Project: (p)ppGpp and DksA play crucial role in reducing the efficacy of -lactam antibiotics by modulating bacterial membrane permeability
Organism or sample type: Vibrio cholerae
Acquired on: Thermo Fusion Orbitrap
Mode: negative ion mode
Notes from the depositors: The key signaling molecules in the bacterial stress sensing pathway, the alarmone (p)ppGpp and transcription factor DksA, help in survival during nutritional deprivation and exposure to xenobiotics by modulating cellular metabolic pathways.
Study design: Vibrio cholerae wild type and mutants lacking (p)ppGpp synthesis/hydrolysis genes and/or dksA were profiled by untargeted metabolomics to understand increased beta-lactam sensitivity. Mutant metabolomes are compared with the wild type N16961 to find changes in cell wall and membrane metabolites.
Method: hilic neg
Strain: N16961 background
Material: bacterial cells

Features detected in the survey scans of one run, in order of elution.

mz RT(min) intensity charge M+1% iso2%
340.7728 5.70 6.3e3 - - -
222.8271 5.70 5.7e3 - - -
210.9315 5.70 5.7e3 - - -
418.7240 5.70 5.2e3 - - -
492.6564 5.70 5.1e3 - - -
136.9226 5.70 5.0e3 - - -
554.6098 5.70 5.0e3 - - -
346.9282 5.70 4.8e3 - - -
188.0564 5.73 9.8e3 - - -
314.9803 5.73 9.5e3 - - -
316.7283 5.73 9.3e3 - - -
262.8456 5.73 9.2e3 - - -
162.9398 5.73 8.9e3 - - -
159.9652 5.73 7.5e3 - - -
195.0510 5.73 7.4e3 - - -
370.8515 5.73 7.0e3 - - -
103.0399 5.73 6.9e3 - - -
180.8400 5.73 6.5e3 - - -
324.7416 5.73 6.4e3 - - -
518.6986 5.73 5.3e3 - - -
444.7659 5.73 5.2e3 - - -
246.8716 5.73 5.1e3 - - -
388.9129 5.73 5.0e3 - - -
552.6129 5.73 4.8e3 - - -
194.9059 5.73 4.8e3 - - -
346.8459 5.73 4.7e3 - - -
134.9433 5.75 3.3e4 - - -
185.0455 5.75 2.2e4 - - -
145.0504 5.75 2.1e4 - - -
141.0556 5.75 2.0e4 - - -
97.0657 5.75 1.7e4 - - -
185.1183 5.75 1.6e4 - - -
254.9681 5.75 1.4e4 - - -
161.0566 5.75 1.3e4 - - -
116.0351 5.75 1.2e4 - - -
286.8901 5.75 1.1e4 - - -
134.9255 5.75 1.1e4 - - -
296.9188 5.75 1.0e4 - - -
330.1672 5.75 8.0e3 - - -
420.7214 5.75 7.8e3 - - -
280.8876 5.75 7.6e3 - - -
362.8200 5.75 7.3e3 - - -
173.0818 5.75 7.3e3 - - -
330.8147 5.75 6.2e3 - - -
344.8487 5.75 6.2e3 - - -
394.8959 5.75 6.2e3 - - -
213.1497 5.75 5.6e3 - - -
123.0086 5.75 5.5e3 - - -
408.9115 5.75 5.0e3 - - -
121.9439 5.75 5.0e3 - - -
294.9605 5.75 4.9e3 - - -
261.0552 5.78 4.0e4 - - -
275.0542 5.78 1.4e4 - - -
238.8011 5.78 1.1e4 - - -
199.1340 5.78 9.3e3 - - -
296.7598 5.78 7.4e3 - - -
396.6768 5.78 7.4e3 - - -
286.0488 5.78 6.8e3 - - -
178.8409 5.78 5.7e3 - - -
202.0263 5.78 5.2e3 - - -
201.8021 5.81 1.8e4 - - -
193.8155 5.81 9.2e3 - - -
470.6094 5.81 8.0e3 - - -
352.9451 5.81 6.3e3 - - -
300.7542 5.81 5.1e3 - - -
386.6663 5.81 4.9e3 - - -
137.8919 5.81 4.9e3 - - -
142.0201 5.84 2.1e4 - - -
276.9886 5.84 1.3e4 - - -
254.8848 5.84 8.4e3 - - -
156.0301 5.84 8.3e3 - - -
243.0624 5.84 8.0e3 - - -
392.7682 5.84 7.8e3 - - -
159.0661 5.84 6.2e3 - - -
158.9700 5.84 5.8e3 - - -
241.1810 5.84 5.7e3 - - -
398.6741 5.84 5.4e3 - - -
360.1779 5.84 5.2e3 - - -
144.0664 5.84 5.1e3 - - -
394.6794 5.84 5.1e3 - - -
378.7906 5.84 4.9e3 - - -
112.9991 5.84 4.8e3 - - -
420.7785 5.84 4.8e3 - - -
259.1301 5.87 3.1e4 1 17 -
174.9924 5.87 1.4e4 - - -
322.7441 5.87 1.1e4 - - -
346.1620 5.87 8.8e3 - - -
264.8428 5.87 8.0e3 - - -
442.7685 5.87 7.5e3 - - -
436.7526 5.87 5.8e3 - - -
306.7701 5.87 5.1e3 - - -
143.0210 5.87 5.1e3 - - -
458.7999 5.87 5.0e3 - - -
784.1503 5.90 2.7e4 - - -
316.1516 5.90 2.0e4 - - -
270.8588 5.90 1.6e4 - - -
344.7913 5.90 1.4e4 - - -
294.9032 5.90 1.3e4 - - -
368.8358 5.90 1.3e4 - - -
320.8327 5.90 1.2e4 - - -
392.8804 5.90 9.1e3 - - -
248.8115 5.90 8.1e3 - - -
272.8562 5.90 7.9e3 - - -
159.9922 5.90 7.1e3 - - -
352.8619 5.90 6.8e3 - - -
238.9941 5.90 6.5e3 - - -
466.8130 5.90 6.1e3 - - -
434.7551 5.90 5.6e3 - - -
302.1361 5.90 5.6e3 - - -
190.9728 5.90 5.0e3 - - -
244.9028 5.93 3.5e4 - - -
268.9474 5.93 2.1e4 - - -
318.8355 5.93 1.9e4 - - -
246.9001 5.93 1.2e4 - - -
206.9469 5.93 1.1e4 - - -
228.9288 5.93 9.6e3 - - -
342.8798 5.93 9.4e3 - - -
234.0620 5.93 8.8e3 - - -
169.8768 5.93 8.1e3 - - -
373.1731 5.93 6.0e3 - - -
332.1466 5.93 5.2e3 - - -
352.9970 5.96 3.7e4 - - -
304.9919 5.96 3.5e4 - - -
399.0465 5.96 2.0e4 - - -
354.9941 5.96 1.8e4 - - -
383.0524 5.96 1.7e4 - - -
215.9368 5.96 1.6e4 - - -
356.9928 5.96 1.4e4 - - -
425.5690 5.96 1.2e4 - - -
766.1074 5.96 9.5e3 - - -
112.0232 5.96 6.2e3 - - -
390.9530 5.96 5.7e3 - - -
442.9436 5.99 2.9e4 - - -
72.9929 5.99 2.9e4 - - -
627.9529 5.99 2.7e4 - - -
181.9859 5.99 2.4e4 - - -
629.9504 5.99 1.5e4 - - -
302.0496 5.99 1.5e4 - - -
378.0979 5.99 1.4e4 - - -
611.9788 5.99 1.4e4 - - -
444.9411 5.99 1.4e4 - - -
132.6067 5.99 1.3e4 - - -
426.9698 5.99 1.3e4 - - -
133.4224 5.99 1.3e4 - - -
375.0190 5.99 1.1e4 - - -
331.9481 5.99 1.0e4 - - -
665.9091 5.99 8.6e3 - - -
191.0673 5.99 8.6e3 - - -
351.9977 5.99 8.0e3 - - -
136.8628 5.99 7.7e3 - - -
389.0137 5.99 6.6e3 - - -
166.0226 5.99 5.1e3 - - -
644.0306 6.02 4.4e4 - - -
302.5338 6.02 4.0e4 - - -
404.9876 6.02 3.5e4 - - -
576.0022 6.02 3.0e4 - - -
791.0843 6.02 2.9e4 - - -
591.9761 6.02 2.6e4 - - -
558.0648 6.02 2.5e4 - - -
556.0181 6.02 2.4e4 - - -
373.1003 6.02 2.3e4 - - -
264.0727 6.02 2.2e4 - - -
589.9970 6.02 2.0e4 - - -
246.9975 6.02 1.7e4 - - -
701.0742 6.02 1.6e4 - - -
186.0174 6.02 1.4e4 - - -
244.0141 6.02 1.4e4 - - -
406.9851 6.02 1.3e4 - - -
717.2951 6.02 1.2e4 - - -
358.1441 6.02 1.2e4 - - -
337.0632 6.02 1.2e4 - - -
132.9996 6.02 1.1e4 - - -
248.0777 6.02 1.0e4 - - -
649.9352 6.02 9.6e3 - - -
132.9959 6.02 9.4e3 - - -
185.9998 6.02 8.9e3 - - -
749.1330 6.02 8.2e3 - - -
740.0333 6.02 7.4e3 - - -
392.9910 6.02 5.8e3 - - -
415.1837 6.02 5.6e3 - - -
523.1685 6.05 3.9e4 - - -
132.9951 6.05 2.3e4 - - -
146.5168 6.05 1.9e4 - - -
288.1202 6.05 1.5e4 - - -
132.6081 6.05 1.0e4 - - -
576.9653 6.05 9.5e3 - - -
201.9813 6.05 8.7e3 - - -
336.0605 6.05 8.1e3 - - -
129.0323 6.05 6.7e3 - - -
227.9606 6.05 6.3e3 - - -
257.0069 6.08 4.7e4 - - -
226.9963 6.08 4.7e4 - - -
168.0277 6.08 4.6e4 - - -
146.0679 6.08 3.2e4 - - -
134.8646 6.08 2.9e4 - - -
183.9707 6.08 2.8e4 - - -
228.0490 6.08 2.7e4 - - -
146.0286 6.08 2.6e4 - - -
245.9712 6.08 2.5e4 - - -
146.0271 6.08 2.4e4 - - -
319.9252 6.08 2.2e4 - - -
146.0641 6.08 2.1e4 - - -
123.9020 6.08 2.0e4 - - -
134.8660 6.08 1.9e4 - - -
504.9344 6.08 1.7e4 - - -
466.9781 6.08 1.6e4 - - -
136.8630 6.08 1.6e4 - - -
230.0074 6.08 1.5e4 - - -
455.0975 6.08 1.5e4 - - -
539.0094 6.08 1.4e4 - - -
132.9978 6.08 1.0e4 - - -
145.0141 6.08 9.7e3 - - -
265.9955 6.08 9.1e3 - - -
175.0724 6.08 8.3e3 - - -
94.0660 6.08 7.8e3 - - -
488.9604 6.08 7.6e3 - - -
214.0334 6.08 7.4e3 - - -
540.0446 6.08 6.9e3 - - -
189.0405 6.08 4.8e3 - - -
260.0890 6.11 3.5e4 - - -
344.0403 6.11 2.4e4 - - -
156.0665 6.11 2.3e4 - - -
414.0213 6.11 2.0e4 - - -
205.0354 6.11 1.9e4 - - -
231.0987 6.11 1.7e4 - - -
317.0394 6.11 1.6e4 - - -
620.0539 6.11 1.6e4 - - -
376.0655 6.11 1.5e4 - - -
603.0042 6.11 1.4e4 - - -
495.1016 6.11 1.1e4 - - -
125.9001 6.11 9.6e3 - - -
541.0248 6.11 8.4e3 - - -
98.9557 6.11 8.2e3 - - -
451.9772 6.11 7.9e3 - - -
208.0016 6.11 7.9e3 - - -
332.0477 6.11 6.8e3 - - -
160.0614 6.14 3.5e4 - - -
318.0597 6.14 3.3e4 - - -
274.1047 6.14 3.2e4 - - -
356.0156 6.14 2.5e4 - - -
511.1072 6.14 2.4e4 - - -
806.3434 6.14 2.4e4 - - -
391.9559 6.14 1.7e4 - - -
765.1010 6.14 1.5e4 2 60 -
367.1491 6.14 1.3e4 - - -
338.0262 6.14 8.5e3 - - -
185.0568 6.14 6.9e3 - - -
330.0610 6.14 5.9e3 - - -
406.5429 6.14 5.1e3 - - -
215.0099 6.14 5.0e3 - - -
303.0125 6.17 4.5e4 - - -
341.0046 6.17 4.0e4 - - -
348.6053 6.17 3.2e4 - - -
289.1043 6.17 2.4e4 - - -
271.0340 6.17 2.2e4 - - -
618.0860 6.17 2.2e4 - - -
305.0281 6.17 1.8e4 - - -
378.9605 6.17 1.5e4 - - -
215.0674 6.17 1.2e4 - - -
485.0580 6.17 1.2e4 - - -
326.9799 6.17 1.1e4 - - -
363.0336 6.17 1.1e4 - - -
513.1226 6.17 1.0e4 - - -
256.0229 6.17 6.7e3 - - -
366.0711 6.17 6.3e3 - - -
399.0101 6.20 4.6e4 - - -
482.1024 6.20 3.7e4 - - -
401.0258 6.20 2.4e4 - - -
442.0527 6.20 2.3e4 - - -
329.0305 6.20 2.0e4 - - -
268.9835 6.20 1.8e4 - - -
375.1160 6.20 1.7e4 - - -
470.0472 6.20 1.7e4 - - -
287.0175 6.20 1.7e4 - - -
242.9235 6.20 1.6e4 - - -
244.9391 6.20 1.6e4 - - -
638.0312 6.20 1.5e4 - - -
483.0423 6.20 1.3e4 - - -
343.0202 6.20 1.3e4 - - -
351.0004 6.20 1.3e4 - - -
334.1257 6.20 1.2e4 - - -
436.9660 6.20 1.2e4 - - -
438.9819 6.20 1.1e4 - - -
153.9909 6.20 1.0e4 - - -
337.0557 6.20 1.0e4 - - -
135.8947 6.20 1.0e4 - - -
261.0730 6.20 9.7e3 - - -
250.9939 6.20 8.3e3 - - -
372.6160 6.20 8.1e3 - - -
165.0192 6.23 4.7e4 - - -
108.9018 6.23 3.5e4 - - -
211.0014 6.23 3.1e4 - - -
302.9446 6.23 2.8e4 - - -
347.0399 6.23 2.6e4 - - -
398.0261 6.23 2.4e4 - - -
459.0313 6.23 1.9e4 - - -
330.6048 6.23 1.8e4 - - -
543.6047 6.23 1.6e4 - - -
373.9818 6.23 1.3e4 - - -
384.9945 6.23 1.1e4 - - -
203.0673 6.23 1.0e4 - - -
311.0153 6.23 1.0e4 - - -
386.9772 6.23 8.9e3 - - -
294.9032 6.23 8.8e3 - - -
92.9278 6.23 8.5e3 - - -
130.0509 6.23 8.2e3 - - -
96.0089 6.23 7.2e3 - - -
380.8720 6.23 6.5e3 - - -
283.1051 6.23 6.2e3 - - -
270.8588 6.23 6.1e3 - - -
238.9941 6.23 5.2e3 - - -
136.0403 6.23 4.7e3 - - -
201.0881 6.26 3.2e4 - - -
164.0386 6.26 3.0e4 - - -
604.0703 6.26 2.6e4 - - -
526.9978 6.26 1.8e4 - - -
110.8988 6.26 1.8e4 - - -
116.9723 6.26 1.7e4 - - -
220.9710 6.26 1.5e4 - - -
358.0547 6.26 1.2e4 - - -
234.1581 6.26 7.1e3 - - -
444.0324 6.26 7.1e3 - - -
94.9249 6.26 6.2e3 - - -
155.0713 6.26 4.9e3 - - -
127.0148 6.26 4.9e3 - - -
127.0512 6.29 1.8e4 - - -
364.9449 6.29 1.8e4 - - -
243.0390 6.29 1.5e4 - - -
320.1102 6.29 1.4e4 - - -
560.0789 6.29 1.2e4 - - -
304.9237 6.29 6.7e3 - - -
306.9395 6.29 6.2e3 - - -
137.8918 6.29 5.3e3 - - -
489.0418 6.32 3.7e4 - - -
475.1306 6.32 3.3e4 - - -
387.1146 6.32 2.8e4 - - -
179.0560 6.32 2.8e4 - - -
88.9878 6.32 2.5e4 - - -
113.0355 6.32 2.2e4 - - -
404.1049 6.32 2.1e4 - - -
334.9524 6.32 2.1e4 - - -
431.0364 6.32 2.0e4 - - -
468.8880 6.32 1.9e4 - - -
114.0195 6.32 1.2e4 - - -
571.1286 6.32 1.1e4 - - -
241.0120 6.32 1.1e4 - - -
431.1044 6.32 9.8e3 - - -
319.0437 6.32 9.7e3 - - -
308.9785 6.32 9.0e3 - - -
499.1069 6.32 8.5e3 - - -
424.9661 6.32 8.4e3 - - -
470.8854 6.32 8.2e3 - - -
187.1088 6.32 7.6e3 - - -
228.0280 6.32 7.1e3 - - -
214.0116 6.32 6.7e3 - - -
274.0337 6.32 6.5e3 - - -
387.2755 6.32 5.4e3 - - -
420.0219 6.32 5.1e3 - - -
274.9132 6.32 4.7e3 - - -
429.0207 6.34 4.6e4 - - -
557.0082 6.34 3.7e4 - - -
362.0509 6.34 3.6e4 - - -
530.8884 6.34 3.2e4 - - -
296.9785 6.34 3.1e4 - - -
497.0915 6.34 2.9e4 - - -
654.9855 6.34 2.8e4 - - -
173.0090 6.34 2.7e4 - - -
324.9732 6.34 2.7e4 - - -
266.9679 6.34 2.6e4 - - -
221.0667 6.34 2.6e4 - - -
196.8949 6.34 2.4e4 - - -
387.0101 6.34 2.3e4 - - -
378.9815 6.34 2.2e4 - - -
590.9094 6.34 2.1e4 - - -
537.0630 6.34 2.0e4 - - -
236.9573 6.34 2.0e4 - - -
358.9478 6.34 2.0e4 - - -
252.9521 6.34 1.7e4 - - -
752.9620 6.34 1.6e4 - - -
692.9415 6.34 1.6e4 - - -
549.0633 6.34 1.5e4 - - -
476.9585 6.34 1.3e4 - - -
514.9144 6.34 1.2e4 - - -
554.3070 6.34 1.1e4 - - -
143.0349 6.34 1.1e4 - - -
268.9162 6.34 1.0e4 - - -
368.9995 6.34 1.0e4 - - -
764.7981 6.34 9.7e3 - - -
136.9644 6.34 9.5e3 - - -
179.0196 6.34 9.5e3 - - -
828.8741 6.34 8.7e3 - - -
426.0225 6.34 8.7e3 - - -
166.9750 6.34 8.7e3 - - -
726.8421 6.34 8.3e3 - - -
649.1008 6.34 7.0e3 - - -
541.0345 6.34 6.1e3 - - -
506.8438 6.34 5.8e3 - - -
354.9838 6.34 5.6e3 - - -
447.9585 6.37 4.3e4 - - -
512.0344 6.37 4.0e4 - - -
